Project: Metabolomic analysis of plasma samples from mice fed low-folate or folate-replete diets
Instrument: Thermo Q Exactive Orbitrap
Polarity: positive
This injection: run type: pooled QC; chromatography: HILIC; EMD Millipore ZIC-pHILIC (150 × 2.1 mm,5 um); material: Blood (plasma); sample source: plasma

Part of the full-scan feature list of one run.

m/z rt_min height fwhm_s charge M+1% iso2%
716.933 11.34 4.3e5 9 - - -
847.042 11.34 2.6e5 14 - - -
234.145 11.34 2.4e5 23 - - -
755.607 11.36 5.6e5 13 - - -
733.820 11.36 3.8e5 8 - - -
754.716 11.40 3.1e5 11 - - -
405.161 11.40 2.9e5 9 - - -
755.714 11.42 3.8e5 12 - - -
164.930 11.42 1.7e5 8 - - -
291.119 11.44 2.9e5 7 - - -
617.178 11.44 2.2e5 9 - - -
716.909 11.46 4.4e5 12 - - -
735.774 11.46 3.2e5 15 - - -
734.961 11.46 2.5e5 8 - - -
110.071 11.48 1.6e5 46 - - -
221.149 11.50 1.0e6 13 - - -
755.633 11.50 6.8e5 18 - - -
716.986 11.50 2.2e5 13 - - -
734.265 11.52 2.5e5 9 - - -
755.740 11.54 2.9e5 7 - - -
776.455 11.56 3.6e5 8 - - -
774.619 11.56 3.6e5 8 - - -
298.052 11.56 2.8e5 7 - - -
452.081 11.56 2.0e5 10 - - -
798.839 11.58 5.5e5 18 - - -
434.105 11.58 2.5e5 8 - - -
822.365 11.62 2.6e5 8 - - -
776.145 11.62 2.0e5 6 - - -
277.103 11.63 8.8e5 10 - - -
964.015 11.63 1.6e5 12 - - -
290.145 11.65 2.7e5 11 - - -
392.055 11.65 2.4e5 10 - - -
735.511 11.65 1.6e5 7 - - -
84.044 11.65 1.3e5 11 - - -
776.678 11.67 3.2e5 8 - - -
776.567 11.67 2.8e5 8 - - -
298.137 11.67 2.1e5 11 - - -
798.753 11.69 3.8e5 15 - - -
220.925 11.77 2.3e5 50 - - -
164.930 11.77 1.7e5 37 - - -
